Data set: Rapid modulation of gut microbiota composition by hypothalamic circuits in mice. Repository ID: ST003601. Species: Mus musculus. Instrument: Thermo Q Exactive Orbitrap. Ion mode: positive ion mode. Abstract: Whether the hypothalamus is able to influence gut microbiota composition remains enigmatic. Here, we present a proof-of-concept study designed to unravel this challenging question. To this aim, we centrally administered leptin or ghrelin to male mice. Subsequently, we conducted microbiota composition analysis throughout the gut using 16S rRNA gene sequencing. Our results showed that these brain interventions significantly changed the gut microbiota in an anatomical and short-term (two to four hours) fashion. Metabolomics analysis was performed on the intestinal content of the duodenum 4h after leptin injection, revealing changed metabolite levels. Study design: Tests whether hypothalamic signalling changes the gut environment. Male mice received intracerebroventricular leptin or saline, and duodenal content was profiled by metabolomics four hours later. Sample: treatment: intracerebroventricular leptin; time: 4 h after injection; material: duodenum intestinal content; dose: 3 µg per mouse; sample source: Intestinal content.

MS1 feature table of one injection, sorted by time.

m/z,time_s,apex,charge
331.0954,284,1.3e5,-
155.0815,284,9.5e4,-
577.5178,284,7.6e4,-
276.1009,284,7.6e4,-
267.0973,284,7.5e4,-
128.0819,284,5.9e4,-
356.3158,284,4.7e4,-
155.1178,284,3.9e4,-
502.4977,284,3.2e4,-
115.0632,288,4.9e4,-
140.0705,288,4.6e4,-
172.0603,291,6.7e5,-
88.0757,291,3.7e5,-
340.1246,291,3.0e5,-
129.0658,291,2.6e5,-
171.0763,291,2.4e5,-
84.0443,291,1.4e5,-
147.0764,291,1.2e5,-
211.0688,291,1.2e5,-
81.0479,291,1.0e5,-
143.0815,291,9.4e4,-
123.0853,291,9.0e4,-
372.2855,291,5.6e4,-
95.0635,291,5.5e4,-
589.3517,291,5.0e4,-
188.0916,291,3.1e4,-
130.1590,294,1.8e6,-
162.0582,294,1.4e6,-
118.0862,294,1.2e6,-
146.9803,294,1.2e6,-
116.0706,294,1.2e6,1
358.3310,294,1.1e6,1
74.0964,294,1.1e6,1
259.2013,294,4.9e5,1
390.3209,294,4.2e5,1
120.0807,294,3.9e5,-
168.0654,294,3.1e5,-
247.1286,294,1.9e5,-
371.2284,294,1.7e5,-
144.0654,294,1.5e5,-
291.1005,294,1.5e5,-
141.1134,294,1.3e5,-
229.1180,294,1.2e5,-
498.3244,294,1.2e5,1
136.1120,294,1.1e5,-
430.2289,294,1.1e5,-
405.1974,294,9.7e4,-
150.0549,294,9.2e4,-
503.2457,294,9.1e4,-
159.1239,294,8.9e4,-
432.2798,294,8.8e4,-
176.1644,294,8.6e4,-
302.1708,294,8.5e4,-
520.2727,294,8.2e4,-
123.1167,294,8.1e4,-
100.1119,294,7.9e4,-
389.1822,294,7.5e4,-
415.2182,294,7.5e4,-
144.1018,294,7.5e4,-
106.0524,294,7.0e4,-
492.2117,294,6.9e4,-
122.0844,294,6.6e4,-
164.0541,294,6.4e4,-
166.0654,294,6.3e4,-
184.0604,294,6.2e4,-
132.0768,294,6.1e4,-
121.0648,294,5.2e4,-
151.1117,294,5.0e4,-
258.1446,294,5.0e4,-
419.2130,294,4.2e4,-
140.1068,294,3.9e4,-
472.2756,294,3.5e4,-
89.0708,294,3.4e4,-
96.0443,294,3.1e4,-
100.0756,298,1.3e6,-
512.4671,298,1.0e6,-
90.0549,298,8.2e5,-
72.0808,298,6.6e5,-
333.2167,298,5.8e5,1
79.0291,298,4.5e5,-
432.3830,298,2.4e5,1
208.0637,298,1.9e5,-
334.2370,298,1.5e5,-
131.0896,298,1.4e5,-
409.2439,298,1.3e5,-
740.5206,298,1.3e5,1
274.1394,298,1.2e5,-
124.0757,298,1.2e5,-
470.2606,298,1.1e5,-
174.1851,298,1.1e5,-
156.1383,298,9.4e4,-
742.5374,298,8.7e4,-
210.0914,298,8.6e4,-
423.2331,298,8.0e4,-
149.0422,298,8.0e4,-
224.1071,298,7.8e4,-
269.1493,298,7.7e4,-
892.4367,298,7.3e4,-
170.0810,298,7.2e4,-
716.5212,298,6.1e4,-
314.3411,298,6.0e4,-
332.1447,298,5.8e4,-
444.2447,298,5.2e4,-
97.0760,298,4.9e4,-
109.1010,298,4.8e4,-
71.0604,298,4.3e4,-
219.0796,298,4.1e4,-
76.0758,298,3.7e4,-
158.0811,298,3.7e4,-
116.1070,298,3.7e4,-
484.2220,298,3.4e4,-
484.4359,301,1.5e6,-
194.1539,301,1.4e6,1
214.1800,301,4.6e5,-
94.0525,301,4.3e5,-
138.0913,301,3.9e5,-
514.2829,301,3.5e5,1
83.0397,301,2.3e5,-
205.0971,301,1.5e5,-
456.2448,301,1.2e5,-
344.2274,301,1.1e5,-
81.0422,301,9.1e4,-
144.1383,301,5.8e4,-
498.2564,301,5.5e4,-
248.1755,301,4.1e4,-
300.3260,301,3.9e4,-
102.0372,301,3.7e4,-
151.0865,301,3.3e4,-
134.0712,301,3.2e4,-
476.3732,304,5.9e5,-
470.4201,304,5.5e5,-
472.3416,304,5.3e5,-
166.1226,304,4.6e5,-
293.1128,304,2.8e5,-
243.1701,304,2.0e5,-
347.1379,304,1.5e5,-
176.1181,304,8.4e4,-
418.3524,304,7.6e4,-
466.3160,304,6.6e4,-
81.0253,304,5.4e4,-
446.3260,307,1.6e6,-
442.3886,307,1.5e6,-
450.3581,307,1.5e6,1
151.0614,307,1.4e6,-
245.0765,307,8.3e5,-
146.1539,307,5.7e5,-
113.0345,307,5.0e5,-
440.3727,307,4.0e5,1
777.3945,307,2.8e5,1
180.1381,307,2.5e5,-
190.1073,307,1.4e5,-
541.1954,307,1.3e5,-
558.2220,307,7.9e4,-
106.0523,307,7.2e4,-
135.0790,307,4.2e4,-
342.2636,311,1.6e6,1
414.3214,311,9.2e5,-
102.0913,311,8.7e5,-
84.0574,311,7.3e5,-
85.0270,311,7.2e5,-
685.3579,311,4.6e5,1
139.0614,311,3.4e5,-
286.3101,311,2.8e5,1
668.3319,311,2.7e5,-
154.0377,311,2.6e5,-
85.0258,311,2.5e5,-
185.1073,311,1.6e5,-
110.0348,311,1.5e5,-
92.0021,311,1.3e5,-
257.1129,311,1.3e5,-
388.2537,311,1.1e5,-
154.0245,311,9.7e4,-
131.0815,311,5.1e4,-
150.1278,311,4.7e4,-
226.1647,311,3.7e4,-
156.1018,311,3.2e4,-
412.3417,314,8.8e5,-
420.3102,314,6.1e5,1
83.0804,314,3.0e5,-
410.3267,314,1.5e5,-
85.0244,314,1.1e5,-
189.0692,314,5.4e4,-
181.0719,314,3.8e4,-
105.0448,314,3.3e4,-
85.0275,317,9.2e5,-
410.2896,317,7.4e5,1
384.3112,317,5.7e5,1
196.1696,317,3.4e5,-
434.2032,317,2.3e5,-
277.1543,317,2.2e5,-
175.0712,317,1.6e5,-
210.1236,317,1.2e5,-
284.2946,317,7.5e4,-
137.1073,317,6.9e4,-
239.1487,317,6.0e4,-
470.3473,320,1.7e6,-
392.2791,320,1.0e6,1
380.2792,320,9.3e4,-
366.2634,324,1.8e6,1
180.1018,324,1.8e6,1
